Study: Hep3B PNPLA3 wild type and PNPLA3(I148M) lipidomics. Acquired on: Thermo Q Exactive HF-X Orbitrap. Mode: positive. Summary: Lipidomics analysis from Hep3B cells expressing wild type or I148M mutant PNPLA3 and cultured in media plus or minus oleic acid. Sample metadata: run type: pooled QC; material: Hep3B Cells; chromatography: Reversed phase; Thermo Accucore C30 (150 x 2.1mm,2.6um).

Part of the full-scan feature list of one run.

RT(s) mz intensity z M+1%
856 1611.213 8.7e5 - -
856 1424.162 8.6e5 - -
856 363.289 6.9e5 - -
857 756.635 2.7e6 1 51
857 598.540 1.6e6 1 44
857 778.617 1.0e6 - -
857 1594.180 6.3e5 - -
858 852.588 1.9e6 1 58
858 1585.191 6.8e5 - -
859 794.567 4.7e6 1 37
859 800.555 1.3e6 - -
859 1391.103 1.2e6 1 74
859 1582.175 1.1e6 1 62
859 759.670 8.2e5 - -
859 1598.204 8.1e5 - -
860 631.565 7.6e6 1 43
860 1602.241 3.9e6 1 99
860 1586.209 2.6e6 1 107
860 1544.162 2.3e6 1 63
860 763.638 1.4e6 - -
860 579.534 1.3e6 - -
860 858.668 1.2e6 - -
860 1628.258 9.7e5 1 110
860 703.655 6.1e5 - -
860 629.507 6.0e5 - -
861 833.651 5.0e6 1 50
861 788.725 2.1e6 1 47
861 1550.207 1.6e6 1 131
861 756.481 8.5e5 - -
861 1558.164 6.5e5 - -
862 837.617 7.9e6 - -
862 792.628 3.2e6 - -
862 788.480 1.1e6 - -
862 822.485 9.8e5 - -
862 302.793 8.4e5 - -
862 1560.193 6.4e6 1 99
862 1577.229 4.6e6 - -
862 1518.147 4.4e6 1 92
862 214.393 1.6e6 - -
862 624.555 1.3e6 - -
862 788.751 1.3e6 - -
862 203.654 8.3e5 - -
862 203.659 7.9e5 - -
862 768.791 7.1e5 - -
863 788.701 5.7e6 - -
863 746.631 3.1e6 - -
863 808.666 2.3e6 1 60
863 1508.160 2.3e6 1 101
863 214.397 1.9e6 - -
863 788.433 7.3e5 - -
864 782.179 3.8e6 - -
864 795.131 3.7e6 - -
864 752.569 2.3e6 - -
864 740.641 2.2e6 - -
864 821.471 1.8e6 - -
864 807.875 1.8e6 1 57
864 796.146 1.8e6 - -
864 748.535 8.8e5 - -
865 1576.225 4.7e6 - -
865 844.607 4.6e6 1 58
865 818.591 2.9e6 - -
865 1578.235 2.5e6 1 38
865 783.171 1.7e6 - -
865 1556.160 1.6e6 - -
865 830.521 9.6e5 - -
865 741.632 7.4e5 - -
866 753.582 8.9e5 - -
866 835.657 7.6e5 - -
867 1337.866 4.2e6 1 81
867 788.529 4.0e6 - -
867 1568.165 1.2e6 1 111
867 820.622 6.5e5 - -
868 1354.892 2.7e6 1 69
868 1359.847 2.0e6 1 80
868 778.576 1.9e6 1 74
868 1572.194 9.2e5 - -
868 806.568 9.0e5 - -
868 681.581 8.1e5 - -
868 732.589 6.6e5 - -
869 785.589 5.1e6 - -
869 1557.152 1.5e6 - -
869 789.027 9.9e5 - -
869 800.554 6.6e5 - -
869 1586.204 6.2e5 - -
870 1150.782 6.5e6 1 76
870 746.604 4.3e6 - -
870 1610.212 1.4e6 1 59
870 788.775 1.0e6 - -
870 659.597 9.8e5 - -
870 688.520 9.4e5 - -
870 789.704 2.6e6 - -
870 819.594 1.6e6 - -
870 892.605 1.3e6 1 53
870 1598.204 7.3e5 1 116
870 824.107 6.7e5 - -
870 1552.215 6.1e5 - -
871 788.725 2.3e6 1 57
871 814.702 1.9e6 - -
871 800.108 1.1e6 - -
871 872.566 1.1e6 - -
871 789.571 1.0e6 - -
871 763.638 6.4e5 - -
872 809.588 1.2e6 - -
872 1204.902 8.1e5 - -
872 859.671 8.0e5 - -
873 848.616 3.1e6 1 73
873 644.596 6.8e5 - -
874 826.573 4.3e6 1 47
874 853.589 9.7e5 - -
874 808.090 6.1e5 - -
875 565.566 4.5e6 1 43
875 788.197 6.5e5 - -
875 859.251 6.5e5 1 85
876 878.586 1.4e6 1 53
876 766.573 8.8e5 1 54
877 832.654 2.6e6 - -
877 811.099 1.0e6 - -
877 780.552 8.8e5 - -
878 782.653 2.2e6 1 48
878 214.393 1.1e6 - -
878 1584.190 1.1e6 1 73
878 736.575 7.0e5 - -
878 764.640 6.1e5 - -
878 655.565 1.1e6 1 58
878 894.619 6.2e5 - -
879 807.635 4.3e6 1 53
879 662.572 1.8e6 1 53
879 890.662 1.1e6 - -
879 820.591 8.5e5 - -
879 1120.771 7.5e5 - -
879 788.216 6.3e5 - -
880 688.587 4.9e6 1 44
880 1311.851 2.8e6 1 88
880 1328.878 1.8e6 1 77
880 1333.834 1.1e6 1 95
880 946.571 9.7e5 1 47
881 712.587 1.3e6 1 47
881 671.561 8.5e5 - -
881 1481.148 6.5e5 1 81
881 717.547 6.0e5 - -
882 693.543 1.7e6 1 54
882 988.730 1.2e6 1 73
882 709.517 1.0e6 1 48
882 667.527 9.2e5 1 56
884 562.556 5.8e5 - -
885 580.565 6.7e5 1 49
886 841.651 4.1e6 1 34
886 686.573 5.5e6 1 52
886 707.499 2.1e6 1 41
886 788.530 1.3e6 - -
886 341.305 9.1e5 - -
886 1006.860 8.8e5 - -
886 725.687 8.1e5 - -
886 214.394 6.9e5 - -
887 691.527 3.2e6 1 57
888 840.647 8.0e6 - -
888 745.656 4.1e6 - -
888 723.602 3.6e6 - -
888 729.661 2.0e6 1 43
888 658.510 1.6e6 - -
888 788.661 1.4e6 - -
888 1027.913 1.3e6 - -
889 707.605 1.7e6 1 54
889 1005.856 1.4e6 - -
891 776.616 3.7e6 1 49
891 724.605 1.8e6 1 32
891 630.618 1.4e6 1 46
891 1116.776 9.1e5 1 74
891 780.591 7.7e5 - -
891 734.605 6.4e5 - -
891 790.557 6.1e5 - -
892 654.580 7.9e5 1 57
893 1151.813 4.1e6 1 64
893 1156.769 3.6e6 1 67
893 1028.916 7.5e5 - -
893 632.598 6.7e5 1 57
894 688.587 7.6e6 1 49
894 693.543 6.4e6 1 49
894 709.517 2.2e6 1 52
894 671.561 1.4e6 1 45
894 868.606 9.2e5 1 60
894 831.695 1.2e6 1 49
894 271.151 7.0e5 - -
895 415.320 1.1e6 1 26
896 697.577 2.4e6 1 45
896 796.664 1.5e6 1 38
896 818.646 7.8e5 - -
897 735.532 4.8e6 1 48
897 741.614 1.5e6 1 46
898 828.692 1.0e6 1 67
898 794.568 9.6e5 1 62
899 821.651 1.5e6 - -
899 1484.919 1.1e6 1 54
899 631.566 9.6e5 1 53
899 1314.081 7.4e5 1 80
900 761.650 2.8e6 1 44
900 822.637 2.0e6 1 64
900 527.435 7.3e5 - -
901 1337.866 1.2e6 1 119
901 1354.895 8.5e5 1 65
902 804.590 7.5e6 1 51
902 829.682 7.8e5 - -
903 1160.002 3.6e6 1 80
903 607.470 3.0e6 1 44
903 1150.784 1.4e6 1 60
903 1201.992 1.1e6 1 81
903 848.615 9.4e5 1 67
903 764.640 6.3e5 - -
904 1181.063 6.4e6 1 74
904 1281.840 2.8e6 1 65
904 1155.047 1.5e6 1 95
904 834.607 6.0e5 1 44
905 1228.008 1.2e6 1 78
905 1090.762 1.0e6 - -
905 275.277 5.9e5 - -
905 595.529 3.5e6 1 46
905 1125.798 3.2e6 1 57
905 688.587 3.1e6 1 52
905 680.481 1.8e6 1 45
905 679.481 1.3e6 - -
905 604.601 9.1e5 1 47
905 569.514 7.2e5 - -
906 1130.753 1.5e6 1 77
906 452.394 8.1e5 - -
906 676.588 6.2e5 - -
907 214.397 9.8e5 - -
907 367.320 9.2e5 - -
907 1091.766 7.5e5 - -
908 663.453 4.0e6 1 49
908 265.252 2.3e6 1 20
908 802.677 1.3e6 1 30
908 633.883 1.1e6 - -
908 1254.024 1.0e6 1 91
908 723.511 9.9e5 - -
908 247.242 8.7e5 - -
908 337.470 6.6e5 - -
909 643.311 1.1e6 - -
909 246.243 6.5e5 - -
909 204.098 5.9e5 - -
910 705.497 1.9e6 1 49
910 711.514 1.1e6 1 43
910 339.270 9.6e5 - -
910 537.535 8.6e5 1 46
910 341.123 6.8e5 - -
910 689.522 6.1e5 - -
911 274.274 3.0e6 - -
911 699.604 1.9e6 - -
911 1280.039 1.9e6 1 86
911 770.650 9.2e5 1 74
911 269.226 7.1e5 - -
911 773.485 6.6e5 - -
911 692.522 6.0e5 - -
911 850.631 5.9e5 - -
912 798.600 6.0e6 1 51
912 972.734 3.5e6 1 60
912 646.549 3.4e6 1 28
912 361.273 2.8e6 1 27
912 1283.111 2.4e6 1 91
912 627.533 1.2e6 1 43
912 694.598 1.2e6 1 44
912 287.237 1.1e6 - -
912 704.558 8.7e5 1 44
913 1288.065 4.9e6 1 86
913 311.258 8.9e5 - -
913 1304.039 5.9e5 - -
914 683.501 7.9e6 1 44
914 824.615 6.7e6 1 52
914 730.574 3.4e6 1 42
914 552.571 3.0e6 1 37
914 846.637 2.3e6 1 58
914 836.616 2.2e6 - -
914 829.649 1.5e6 1 35
914 806.606 1.2e6 1 54
914 890.663 1.0e6 1 65
914 1312.065 7.1e5 1 110
915 826.679 3.7e6 1 47
915 808.666 1.4e6 1 60
915 988.730 7.8e5 1 48
915 1262.049 6.8e5 1 88
916 828.647 3.0e6 - -
916 688.587 2.6e6 1 49
917 693.543 2.4e6 1 46
917 709.518 8.0e5 1 61
919 825.687 1.9e6 - -
919 822.600 9.9e5 1 56
920 271.151 1.1e6 - -
920 708.609 9.4e5 1 27
920 892.677 6.7e5 1 44
921 749.606 1.1e6 1 52
921 744.649 9.5e5 - -
922 352.246 7.6e5 1 19
923 669.543 3.0e6 1 47
923 866.663 1.9e6 1 61
923 685.518 1.1e6 1 40
923 668.617 1.1e6 - -
924 664.588 2.6e6 - -
925 1134.788 2.6e6 1 63
925 946.719 1.6e6 1 52
925 369.351 9.2e5 1 36
926 642.579 6.4e6 1 47
926 620.598 6.3e6 1 44
926 602.587 5.5e6 1 43
926 664.636 2.0e6 - -
926 1265.846 1.4e6 1 77
926 1325.868 7.6e5 1 71
926 658.554 6.8e5 1 29
926 796.668 6.1e5 1 61
927 634.613 1.2e6 1 40
928 656.595 6.3e5 - -
929 578.587 5.0e6 1 42
929 600.570 1.2e6 1 35
929 892.655 6.9e5 1 57
929 622.627 6.4e5 1 43
930 594.582 6.0e6 1 40
930 576.571 5.9e6 1 40
930 616.564 5.1e6 1 42
930 643.527 3.9e6 - -
930 638.572 2.8e6 - -
930 772.620 2.3e6 - -
930 933.270 2.1e6 1 92
930 647.459 1.3e6 1 53
930 638.619 1.2e6 1 35
930 759.673 9.7e5 - -
930 1006.860 8.8e5 1 37
931 631.527 7.5e5 - -
931 632.535 6.6e5 1 37
932 1027.912 1.2e6 - -
932 725.687 9.1e5 - -
932 760.694 6.7e5 - -
932 217.105 6.6e5 - -
932 626.572 6.0e5 - -
933 724.605 2.3e6 - -
933 614.484 1.9e6 - -
934 1005.857 1.2e6 - -
935 874.631 2.4e6 1 59
936 713.666 1.7e6 1 41
936 972.734 1.5e6 1 63
936 729.691 8.5e5 1 69
936 742.682 6.8e5 - -
937 1314.201 3.5e6 1 98
937 684.569 3.4e6 1 43
937 610.592 1.4e6 1 51
937 771.637 1.2e6 - -
937 652.623 9.0e5 1 56
937 704.665 7.4e5 - -
937 1292.221 6.3e5 1 88
938 669.629 5.8e6 1 51
938 686.656 4.3e6 1 47
938 822.637 2.5e6 1 52
938 649.660 1.9e6 1 55
939 832.662 8.0e6 1 50
939 792.671 5.8e6 1 53
939 227.070 1.4e6 - -
940 848.653 6.0e6 1 60
940 576.571 4.6e6 1 41
940 594.582 4.4e6 1 46
940 616.564 3.2e6 1 45
940 526.431 2.0e6 - -
940 1481.272 6.7e5 1 95
940 608.598 6.0e5 1 57
940 821.650 1.5e6 - -
940 426.319 9.1e5 2 56
940 798.599 6.9e5 - -
940 1645.339 6.1e5 1 65
940 870.631 5.9e5 - -
941 814.620 1.3e6 - -
942 857.720 9.6e5 1 54
943 1626.363 1.3e6 1 125
943 897.635 8.6e5 1 61
943 814.107 7.2e5 1 60
943 1648.345 6.6e5 1 104
943 446.833 6.3e5 - -
943 1231.514 6.2e5 2 88
944 852.641 2.4e6 1 40
944 820.507 2.0e6 - -
944 806.944 2.0e6 - -
944 821.526 1.1e6 - -
944 807.935 1.1e6 - -
944 795.674 1.0e6 1 51
944 836.169 1.0e6 - -
944 833.159 1.0e6 - -
944 203.417 1.0e6 2 22
944 971.641 1.0e6 1 52
944 819.693 9.3e5 1 61
944 214.395 8.2e5 - -
944 688.586 7.6e5 - -
945 748.621 4.6e6 1 54
945 903.654 1.5e6 1 71
945 939.847 1.5e6 1 70
945 916.677 1.3e6 1 71
945 813.265 6.6e5 - -
946 633.580 1.6e6 1 38
946 659.597 1.5e6 1 42
946 1587.278 8.2e5 1 90
946 1444.204 7.4e5 1 89
947 822.596 1.1e6 1 56
947 1613.293 9.8e5 1 86
947 813.826 7.4e5 1 59
947 796.584 1.3e6 1 50
947 1456.259 8.1e5 - -
